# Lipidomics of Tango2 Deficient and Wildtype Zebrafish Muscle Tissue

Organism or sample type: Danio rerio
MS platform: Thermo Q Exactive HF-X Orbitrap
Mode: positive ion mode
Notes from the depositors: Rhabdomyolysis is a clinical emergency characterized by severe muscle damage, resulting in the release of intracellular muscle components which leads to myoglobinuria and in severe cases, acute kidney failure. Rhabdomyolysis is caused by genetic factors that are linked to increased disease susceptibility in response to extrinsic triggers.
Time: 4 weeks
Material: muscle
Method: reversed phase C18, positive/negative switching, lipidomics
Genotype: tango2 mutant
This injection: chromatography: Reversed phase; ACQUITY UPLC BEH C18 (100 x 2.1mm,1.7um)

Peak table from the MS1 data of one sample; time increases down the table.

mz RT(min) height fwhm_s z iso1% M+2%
692.6551 12.30 3.2e6 11 - - -
685.5154 12.30 3.1e6 8 - - -
407.3159 12.32 4.1e7 7 1 27 -
784.6675 12.32 3.3e7 7 1 53 -
616.6036 12.32 2.8e7 13 1 47 -
673.5761 12.32 2.1e7 8 1 54 -
839.6167 12.32 1.7e7 16 1 54 18
539.4102 12.32 1.3e7 8 1 40 -
880.6776 12.32 1.0e7 5 1 63 -
333.2790 12.32 9.8e6 7 - - -
859.7284 12.32 7.8e6 8 - - -
855.5925 12.32 7.4e6 15 1 56 -
351.2896 12.32 4.9e6 5 - - -
821.7062 12.32 4.6e6 5 - - -
944.7106 12.35 3.9e7 6 1 60 -
614.5869 12.35 1.6e7 6 1 55 -
787.6075 12.35 7.2e6 33 - - -
872.6772 12.35 6.8e6 11 1 71 -
820.6884 12.35 6.8e6 9 - - -
511.3997 12.35 6.2e6 5 - - -
902.7419 12.35 5.2e6 12 - - -
483.3684 12.35 4.9e6 6 - - -
794.6321 12.35 4.7e6 5 - - -
749.6261 12.35 3.9e6 12 - - -
695.5588 12.35 3.4e6 11 - - -
218.8273 12.35 2.9e6 11 - - -
867.7087 12.35 2.7e6 17 - - -
846.7040 12.37 5.5e7 7 1 53 7
972.7424 12.37 5.0e7 8 1 62 25
882.6935 12.37 2.9e7 9 1 60 -
852.7115 12.37 2.2e7 17 1 71 23
648.6284 12.37 2.0e7 9 1 49 -
269.2266 12.37 9.6e6 11 - - -
772.2742 12.37 9.3e6 5 1 76 -
889.6335 12.37 9.3e6 8 1 60 -
619.4726 12.37 8.9e6 7 1 40 -
942.7239 12.37 8.2e6 7 1 57 -
838.7162 12.37 7.0e6 5 - - -
617.5504 12.37 5.3e6 11 1 47 -
268.2637 12.37 5.1e6 25 - - -
